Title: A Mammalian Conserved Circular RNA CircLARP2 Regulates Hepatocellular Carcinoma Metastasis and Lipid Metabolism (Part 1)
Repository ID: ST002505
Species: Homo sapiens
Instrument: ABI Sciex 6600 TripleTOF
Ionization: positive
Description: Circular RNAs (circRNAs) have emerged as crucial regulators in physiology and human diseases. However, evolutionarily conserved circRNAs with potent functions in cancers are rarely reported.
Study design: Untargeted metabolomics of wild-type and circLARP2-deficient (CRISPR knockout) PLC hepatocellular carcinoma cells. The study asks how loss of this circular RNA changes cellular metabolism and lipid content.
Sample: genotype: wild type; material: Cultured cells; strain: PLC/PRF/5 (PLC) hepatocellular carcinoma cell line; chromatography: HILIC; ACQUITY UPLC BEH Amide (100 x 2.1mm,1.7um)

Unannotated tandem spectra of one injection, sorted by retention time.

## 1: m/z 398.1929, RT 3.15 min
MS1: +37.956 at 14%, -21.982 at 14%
-----
104.101: 1.000
184.065: 1.000
184.082: 1.000
255.038: 0.500
257.177: 0.500
297.051: 1.000
357.059: 1.000
-----

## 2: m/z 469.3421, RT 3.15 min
-----
86.100: 0.053
104.109: 0.273
105.109: 0.199
184.074: 1.000
185.086: 0.133
451.295: 0.107
451.334: 0.080
-----

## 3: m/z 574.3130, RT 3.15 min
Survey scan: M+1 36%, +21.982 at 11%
-----
86.092: 0.111
104.104: 0.442
184.069: 0.221
262.040: 0.332
262.060: 0.442
262.090: 0.111
264.052: 0.111
313.268: 0.111
367.317: 0.111
508.376: 0.332
508.405: 0.221
516.286: 0.221
556.307: 0.111
574.314: 1.000
-----

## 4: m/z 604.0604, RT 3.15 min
-----
81.068: 0.500
95.085: 0.500
165.156: 0.500
265.266: 0.500
338.052: 1.000
338.062: 0.500
339.042: 1.000
340.044: 0.500
342.302: 0.500
544.311: 0.500
546.234: 0.500
-----

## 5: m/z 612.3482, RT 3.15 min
-----
104.099: 0.053
112.901: 0.053
184.069: 0.053
208.081: 0.053
221.083: 0.053
281.048: 0.106
355.068: 0.106
357.062: 0.159
357.083: 0.053
538.201: 0.053
612.352: 1.000
-----

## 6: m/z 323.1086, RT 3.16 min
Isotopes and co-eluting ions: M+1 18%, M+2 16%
-----
56.049: 0.253
61.009: 0.203
86.052: 0.051
87.028: 0.051
98.062: 0.203
102.053: 0.051
104.056: 1.000
133.029: 0.253
146.065: 0.253
150.059: 0.357
188.044: 0.051
220.072: 0.051
-----

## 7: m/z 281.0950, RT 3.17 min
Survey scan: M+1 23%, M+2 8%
-----
55.017: 0.333
56.054: 0.667
84.044: 0.333
100.023: 0.333
104.050: 0.333
112.035: 0.333
116.020: 0.667
120.082: 0.667
132.088: 0.333
135.030: 1.000
144.074: 0.333
144.091: 0.333
161.039: 0.333
178.095: 0.667
-----

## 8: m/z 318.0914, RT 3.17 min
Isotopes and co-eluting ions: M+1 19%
-----
116.019: 0.750
130.064: 1.000
143.997: 0.250
189.041: 0.250
201.084: 0.250
215.061: 0.250
215.069: 0.250
272.075: 0.250
-----

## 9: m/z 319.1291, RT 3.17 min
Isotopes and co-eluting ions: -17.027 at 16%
-----
70.057: 0.333
80.943: 0.333
109.061: 0.667
116.011: 0.333
120.080: 0.333
130.065: 0.333
131.070: 0.333
141.021: 0.333
141.038: 1.000
141.044: 0.333
145.063: 0.333
167.050: 0.333
184.068: 0.333
184.082: 0.333
184.097: 0.333
216.098: 0.333
216.125: 0.333
-----

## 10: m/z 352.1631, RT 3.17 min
-----
120.083: 1.000
132.073: 0.333
144.083: 0.333
159.089: 0.667
160.038: 0.667
188.057: 0.333
219.073: 0.333
279.115: 0.333
289.105: 0.333
334.149: 0.333
-----

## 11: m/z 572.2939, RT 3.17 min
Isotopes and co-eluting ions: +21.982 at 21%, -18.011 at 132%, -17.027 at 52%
-----
104.101: 0.132
166.062: 0.132
184.067: 0.132
184.078: 0.132
262.040: 0.264
262.051: 0.528
285.001: 0.132
338.690: 0.132
338.822: 0.132
344.065: 0.132
353.053: 0.132
354.282: 0.132
362.060: 0.132
362.090: 0.396
362.106: 0.132
385.252: 0.132
385.274: 0.264
426.066: 0.132
511.193: 0.132
554.157: 0.132
554.273: 0.132
555.160: 0.132
572.289: 1.000
-----

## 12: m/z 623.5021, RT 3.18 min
-----
86.097: 0.500
184.059: 0.500
339.283: 1.000
472.559: 0.500
575.500: 0.500
-----

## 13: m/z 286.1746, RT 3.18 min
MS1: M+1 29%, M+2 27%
-----
72.084: 1.000
85.075: 1.000
100.075: 1.000
136.066: 0.500
187.110: 0.500
215.100: 0.500
226.147: 1.000
226.168: 0.500
-----

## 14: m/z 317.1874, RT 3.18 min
-----
79.053: 0.500
127.051: 0.500
132.018: 0.500
196.161: 0.500
211.077: 0.500
254.168: 1.000
272.174: 1.000
-----

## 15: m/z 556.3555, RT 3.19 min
-----
104.103: 1.000
133.084: 0.250
184.080: 0.500
238.081: 0.500
299.104: 0.250
324.738: 0.250
338.049: 0.250
371.219: 0.500
395.042: 0.250
410.103: 0.250
448.023: 0.250
-----

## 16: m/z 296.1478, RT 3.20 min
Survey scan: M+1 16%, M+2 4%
-----
86.095: 1.000
119.046: 0.114
121.058: 0.076
132.109: 0.076
134.078: 0.076
-----

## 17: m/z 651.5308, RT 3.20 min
-----
67.056: 0.027
71.081: 0.027
79.054: 0.027
81.062: 0.027
83.081: 0.027
91.050: 0.027
95.086: 0.027
97.104: 0.027
107.080: 0.027
119.080: 0.027
121.094: 0.027
129.066: 0.027
131.083: 0.027
131.096: 0.027
133.100: 0.054
159.106: 0.027
161.137: 0.027
171.117: 0.027
184.070: 0.027
219.131: 0.027
225.114: 0.027
267.270: 0.027
341.287: 0.054
363.281: 0.027
649.505: 0.054
651.537: 1.000
-----

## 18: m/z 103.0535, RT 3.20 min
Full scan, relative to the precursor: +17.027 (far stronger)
-----
44.050: 1.000
77.040: 1.000
-----

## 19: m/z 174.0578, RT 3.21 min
-----
72.082: 0.667
86.095: 0.667
130.067: 1.000
130.075: 0.667
-----

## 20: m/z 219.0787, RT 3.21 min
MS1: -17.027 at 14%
-----
58.992: 0.333
99.022: 0.333
116.014: 0.333
116.043: 0.333
116.058: 1.000
119.066: 0.333
145.080: 0.667
146.046: 0.333
148.052: 0.333
203.142: 0.333
-----

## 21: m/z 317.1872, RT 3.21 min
-----
74.003: 0.500
82.944: 1.000
139.105: 0.500
196.171: 1.000
214.122: 0.500
214.134: 0.500
254.150: 0.500
-----

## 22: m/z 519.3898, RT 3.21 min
-----
104.106: 0.354
184.063: 0.709
184.076: 1.000
450.290: 0.354
450.311: 0.177
468.292: 0.354
468.313: 0.354
468.368: 0.177
-----

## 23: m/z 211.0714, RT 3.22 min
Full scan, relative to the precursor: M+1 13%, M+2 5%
-----
70.063: 0.500
86.056: 0.500
88.079: 0.500
89.079: 0.500
106.085: 1.000
141.071: 0.500
-----

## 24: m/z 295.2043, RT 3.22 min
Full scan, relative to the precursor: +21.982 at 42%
-----
74.098: 1.000
130.084: 0.093
137.059: 0.093
140.035: 0.373
222.105: 0.187
222.116: 0.280
222.128: 0.093
250.071: 0.093
267.066: 0.093
-----

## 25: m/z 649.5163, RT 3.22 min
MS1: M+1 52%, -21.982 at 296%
-----
67.052: 0.052
83.082: 0.052
95.086: 0.052
105.071: 0.104
109.101: 0.156
117.067: 0.052
121.097: 0.052
131.080: 0.052
143.076: 0.052
149.129: 0.052
159.115: 0.052
171.105: 0.052
183.115: 0.104
211.136: 0.104
247.231: 0.052
265.243: 0.104
339.280: 0.104
339.303: 0.052
385.274: 0.052
649.519: 1.000
-----

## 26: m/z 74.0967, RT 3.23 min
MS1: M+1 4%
-----
40.002: 0.127
40.010: 0.509
42.009: 0.127
42.022: 0.127
44.051: 0.636
46.067: 1.000
46.075: 0.127
52.006: 0.382
53.016: 0.509
54.006: 0.127
74.099: 0.800
-----

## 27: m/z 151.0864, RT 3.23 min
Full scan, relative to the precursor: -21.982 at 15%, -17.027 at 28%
-----
106.059: 0.250
107.048: 1.000
134.059: 0.250
151.088: 0.500
-----

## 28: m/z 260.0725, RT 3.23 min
-----
43.017: 1.000
81.071: 1.000
96.054: 1.000
110.027: 1.000
127.059: 1.000
157.069: 1.000
-----

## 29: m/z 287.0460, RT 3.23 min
-----
112.899: 1.000
-----

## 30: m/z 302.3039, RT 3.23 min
-----
302.310: 1.000
-----

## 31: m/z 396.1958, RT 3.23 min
-----
74.097: 1.000
86.095: 1.000
264.091: 1.000
-----

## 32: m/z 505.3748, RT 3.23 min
-----
136.057: 0.333
184.066: 1.000
184.078: 0.667
364.291: 0.333
462.230: 0.333
-----

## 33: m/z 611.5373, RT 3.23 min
-----
69.065: 0.201
71.083: 0.201
83.085: 0.402
97.099: 0.603
111.113: 0.201
123.112: 0.201
355.062: 0.201
356.069: 0.402
611.531: 1.000
-----

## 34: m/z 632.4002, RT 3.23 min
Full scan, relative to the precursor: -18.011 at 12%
-----
44.049: 0.250
89.067: 0.250
200.099: 1.000
200.115: 0.750
268.211: 0.250
273.258: 0.250
276.130: 0.500
277.128: 0.250
294.147: 0.500
339.265: 0.500
348.146: 0.250
356.271: 0.250
356.308: 0.750
365.166: 0.250
365.190: 0.250
439.330: 0.250
467.325: 0.250
-----

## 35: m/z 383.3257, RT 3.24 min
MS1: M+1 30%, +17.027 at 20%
-----
56.049: 0.333
84.079: 1.000
84.087: 0.333
130.076: 0.333
320.288: 0.333
-----

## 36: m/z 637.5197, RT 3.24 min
-----
57.030: 0.119
81.067: 0.119
83.083: 0.239
351.288: 0.119
599.473: 0.119
599.501: 0.119
637.512: 1.000
-----

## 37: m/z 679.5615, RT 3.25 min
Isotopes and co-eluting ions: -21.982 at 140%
-----
81.072: 0.131
679.561: 1.000
-----

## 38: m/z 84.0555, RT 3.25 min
-----
42.029: 0.500
42.036: 1.000
56.050: 0.500
57.045: 1.000
-----

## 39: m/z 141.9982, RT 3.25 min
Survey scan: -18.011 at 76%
-----
44.049: 0.364
45.059: 0.073
62.006: 1.000
-----

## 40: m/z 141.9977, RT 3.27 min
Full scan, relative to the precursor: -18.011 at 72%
-----
44.057: 0.500
62.006: 1.000
-----
